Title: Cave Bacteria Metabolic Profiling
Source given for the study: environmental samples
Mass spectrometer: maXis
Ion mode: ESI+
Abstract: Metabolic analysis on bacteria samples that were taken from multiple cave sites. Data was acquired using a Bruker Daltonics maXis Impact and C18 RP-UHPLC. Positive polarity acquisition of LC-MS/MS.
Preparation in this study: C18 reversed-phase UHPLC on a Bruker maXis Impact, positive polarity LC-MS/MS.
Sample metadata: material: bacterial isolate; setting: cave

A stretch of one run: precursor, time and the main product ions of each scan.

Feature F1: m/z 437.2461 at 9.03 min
105.1436	7
149.1370	10
158.0992	8
161.0976	7
166.0551	9
172.1022	9
180.9849	8
184.8961	18
185.8885	14
197.1318	6
203.1441	6
207.1042	6
237.1274	7
270.0957	6
279.1048	7
327.1924	8
329.9417	6
333.3191	7
374.9970	7
393.3192	7
417.1459	8
437.2465	100

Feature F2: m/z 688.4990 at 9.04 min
117.0938	100
175.1366	34
177.1195	33
186.1276	28
273.1730	26
284.8195	28
313.2078	37
331.2187	41
371.2491	24
389.2585	96
445.2954	33
447.2984	82
448.3046	41
503.3446	24
505.3472	75
561.3670	30
563.3867	98
621.4330	31
622.4285	29
629.4139	32
679.4755	58
680.4783	25

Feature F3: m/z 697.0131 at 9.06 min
97.0698	28
99.0827	57
101.0983	39
117.0933	27
139.0846	27
184.8942	55
186.1285	39
233.1838	41
274.1778	31
313.2074	51
331.2194	37
389.2609	55
389.3426	27
394.1978	28
447.3026	100
448.3119	28
487.3353	33
505.3391	64
506.3593	38
525.2962	30
563.3852	33
692.2924	27

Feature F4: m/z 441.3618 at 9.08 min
87.0619	12
151.1534	8
158.0863	7
162.9142	19
163.0153	10
178.1423	8
191.1160	7
211.1049	7
215.0190	8
241.1907	8
243.1457	7
279.1738	7
292.8315	7
317.2402	7
329.1217	8
340.8619	8
364.8229	8
438.2426	11
438.5135	11
439.2461	14
439.5189	17
441.3621	100

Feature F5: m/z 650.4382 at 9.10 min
169.1456	14
171.0693	13
173.1128	15
230.1601	13
238.1508	15
242.2233	13
260.1497	13
263.1130	13
265.1527	12
284.1541	26
285.1657	15
334.1394	12
396.2843	23
396.3285	13
456.3020	18
478.2810	16
481.2758	12
568.4249	12
590.4171	100
591.4191	42
648.7626	14
650.4380	58

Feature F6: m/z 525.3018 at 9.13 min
89.0636	9
91.0537	7
107.9710	7
114.9545	7
135.1233	6
165.0573	7
183.0689	8
184.9012	6
185.0831	9
185.9088	6
192.9093	6
211.2004	6
284.2048	6
301.1491	10
320.8763	8
387.3256	7
401.1511	6
410.2759	6
430.8610	8
522.6144	7
523.6110	11
525.3003	100

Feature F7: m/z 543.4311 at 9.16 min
141.9520	8
143.0958	10
154.9153	8
156.0704	11
183.0759	7
184.0616	9
184.8921	8
228.0561	8
240.1292	12
258.1431	15
311.3008	8
316.2171	9
370.2602	33
373.2766	8
379.2170	8
407.2162	10
432.2307	10
444.4410	8
482.3842	9
485.2753	8
540.3066	15
543.4308	100

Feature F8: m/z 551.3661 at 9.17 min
149.0661	12
162.0421	10
167.0737	32
168.0766	13
183.0713	15
184.8934	20
185.0857	58
218.9190	12
254.0994	18
265.0691	14
291.2144	12
305.1793	17
308.1467	17
311.6789	12
379.2161	18
379.2679	19
437.2293	14
439.2403	17
440.2429	19
491.3440	22
549.3498	20
551.3646	100

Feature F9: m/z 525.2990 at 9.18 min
111.8427	8
163.0808	8
182.9068	7
184.8887	20
190.1251	11
191.1241	7
191.1873	7
204.1192	8
221.8523	8
232.8969	7
236.1145	7
264.1280	14
301.1452	9
301.2004	7
325.2419	7
369.1791	7
393.2391	7
522.3838	7
522.6095	7
523.4078	7
523.6238	9
525.2992	100

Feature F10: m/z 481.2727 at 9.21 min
83.0111	6
111.0810	7
113.1331	6
121.1067	7
123.1217	6
127.0761	6
137.0572	5
146.0744	6
153.1247	6
172.1061	12
223.1482	6
227.1600	6
241.1105	7
251.1711	6
290.9773	5
309.9152	7
313.2089	5
392.9872	6
421.3739	5
446.1452	5
478.3622	5
481.2724	100

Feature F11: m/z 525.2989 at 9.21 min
147.0852	6
150.0970	6
151.1168	6
161.1376	7
163.1118	9
179.1254	6
184.8924	15
186.0442	7
189.0523	6
189.0797	7
190.1198	6
203.1125	6
264.1326	6
266.2898	7
290.0015	6
324.8121	9
349.1992	8
381.3458	7
507.8796	7
522.6096	8
523.2806	7
525.3007	100

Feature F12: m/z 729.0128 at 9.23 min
117.0935	3
157.1085	3
157.1277	3
172.0976	3
233.1774	5
249.1210	3
263.1075	3
268.1207	4
287.1447	3
293.1072	4
309.1084	4
311.1219	4
389.2514	3
445.3000	4
448.3038	4
505.3475	5
512.2231	3
563.3832	3
621.4349	4
670.4432	4
679.4906	3
729.0156	100
